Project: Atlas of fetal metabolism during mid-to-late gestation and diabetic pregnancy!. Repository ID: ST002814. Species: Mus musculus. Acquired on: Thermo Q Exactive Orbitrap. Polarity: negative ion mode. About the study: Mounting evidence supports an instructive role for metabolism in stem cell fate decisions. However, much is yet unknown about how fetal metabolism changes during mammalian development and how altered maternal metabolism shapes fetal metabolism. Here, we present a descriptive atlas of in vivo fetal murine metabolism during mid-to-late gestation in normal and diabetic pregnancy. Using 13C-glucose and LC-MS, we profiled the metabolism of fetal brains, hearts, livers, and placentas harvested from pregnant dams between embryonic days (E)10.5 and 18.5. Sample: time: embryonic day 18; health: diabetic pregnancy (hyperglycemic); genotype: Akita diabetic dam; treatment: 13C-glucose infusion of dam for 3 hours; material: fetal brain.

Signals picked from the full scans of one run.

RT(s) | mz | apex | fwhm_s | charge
113 | 211.0965 | 3.8e4 | 21 | -
116 | 164.9766 | 1.7e5 | 12 | -
116 | 182.9900 | 1.5e5 | 103 | -
116 | 145.0854 | 1.5e5 | 9 | -
116 | 222.0429 | 1.4e5 | 9 | -
116 | 187.1326 | 7.6e4 | 18 | -
116 | 213.1121 | 7.0e4 | 18 | -
116 | 201.1119 | 6.7e4 | 21 | -
116 | 145.1218 | 6.5e4 | 27 | -
116 | 169.0857 | 5.9e4 | 27 | -
116 | 916.4669 | 5.7e4 | 15 | 2
116 | 184.9873 | 5.4e4 | 54 | -
116 | 257.1386 | 5.3e4 | 15 | -
116 | 197.0808 | 4.9e4 | 15 | -
116 | 213.0763 | 4.5e4 | 37 | -
116 | 184.9508 | 4.4e4 | 15 | -
116 | 99.0436 | 3.3e4 | 27 | -
119 | 200.1279 | 1.8e5 | 15 | -
119 | 173.1169 | 1.7e5 | 15 | -
119 | 157.0855 | 1.4e5 | 15 | -
119 | 159.1012 | 1.3e5 | 15 | -
119 | 183.1012 | 1.3e5 | 12 | -
119 | 241.1435 | 1.1e5 | 12 | -
119 | 233.1018 | 1.0e5 | 12 | -
119 | 163.0151 | 9.7e4 | 9 | -
119 | 175.0961 | 9.5e4 | 12 | -
119 | 316.1652 | 9.2e4 | 12 | -
119 | 187.0962 | 8.9e4 | 18 | -
119 | 127.0749 | 8.5e4 | 24 | -
119 | 173.0805 | 8.4e4 | 31 | -
119 | 218.0480 | 7.8e4 | 9 | -
119 | 141.0905 | 7.7e4 | 24 | -
119 | 227.0916 | 7.3e4 | 15 | -
119 | 149.0592 | 6.8e4 | 9 | -
119 | 155.0699 | 6.3e4 | 21 | -
119 | 237.1596 | 6.2e4 | 12 | -
119 | 152.0702 | 5.9e4 | 12 | -
119 | 185.0263 | 5.3e4 | 144 | -
119 | 184.0966 | 5.3e4 | 9 | -
119 | 201.0755 | 5.2e4 | 43 | -
119 | 215.0913 | 5.0e4 | 31 | -
119 | 169.1220 | 4.5e4 | 18 | -
119 | 245.1383 | 4.1e4 | 12 | -
122 | 140.0701 | 7.3e4 | 52 | -
122 | 226.1074 | 6.5e4 | 15 | -
122 | 390.1077 | 4.9e4 | 22 | -
125 | 199.0058 | 2.0e5 | 22 | -
125 | 116.9270 | 8.6e4 | 47 | -
125 | 165.0543 | 7.9e4 | 28 | -
125 | 184.9664 | 6.8e4 | 25 | -
125 | 215.1389 | 5.3e4 | 28 | -
125 | 156.0651 | 4.0e4 | 88 | -
125 | 310.1286 | 3.0e4 | 25 | -
125 | 243.0862 | 2.5e4 | 54 | -
125 | 264.0903 | 2.1e4 | 64 | -
128 | 145.0491 | 1.1e5 | 57 | -
128 | 113.0228 | 7.8e4 | 48 | -
128 | 208.0272 | 2.6e4 | 35 | -
132 | 665.2993 | 1.5e5 | 19 | 1
132 | 242.0061 | 9.2e4 | 22 | -
132 | 150.0027 | 8.4e4 | 22 | -
132 | 172.9899 | 7.6e4 | 19 | -
132 | 206.0210 | 5.5e4 | 22 | -
132 | 191.1014 | 4.9e4 | 35 | -
132 | 214.9868 | 4.9e4 | 16 | -
132 | 102.0626 | 4.1e4 | 132 | -
132 | 201.1233 | 2.9e4 | 54 | -
132 | 349.1160 | 2.6e4 | 13 | -
132 | 249.0872 | 2.2e4 | 42 | -
132 | 160.0423 | 2.2e4 | 45 | -
132 | 151.0385 | 1.9e4 | 54 | -
132 | 107.0487 | 1.6e4 | 116 | -
132 | 103.0749 | 1.5e4 | 25 | -
135 | 182.9348 | 1.6e5 | 19 | -
135 | 115.0385 | 1.2e5 | 104 | -
135 | 78.9572 | 2.6e4 | 22 | -
135 | 148.9796 | 2.4e4 | 19 | -
135 | 230.9850 | 2.0e4 | 113 | -
138 | 186.1121 | 1.9e5 | 61 | 1
138 | 182.9871 | 1.0e5 | 25 | -
138 | 178.0495 | 9.4e4 | 45 | -
138 | 158.0807 | 7.8e4 | 54 | -
138 | 184.9666 | 7.0e4 | 158 | -
138 | 126.0004 | 4.5e4 | 45 | -
138 | 171.1124 | 4.3e4 | 25 | -
138 | 139.0055 | 4.0e4 | 103 | -
138 | 166.0295 | 3.3e4 | 45 | -
138 | 161.0805 | 2.3e4 | 55 | -
138 | 206.1383 | 1.7e4 | 19 | -
141 | 182.9547 | 1.3e5 | 78 | -
141 | 296.0812 | 7.9e4 | 35 | -
141 | 149.0262 | 4.5e4 | 38 | -
141 | 184.9511 | 3.9e4 | 38 | -
141 | 184.9889 | 3.6e4 | 26 | -
141 | 271.0940 | 1.7e4 | 45 | -
144 | 200.0376 | 2.9e4 | 42 | -
147 | 182.9289 | 4.7e4 | 22 | -
147 | 727.3709 | 3.9e4 | 23 | 1
147 | 127.0497 | 3.2e4 | 35 | -
147 | 182.9427 | 2.8e4 | 32 | -
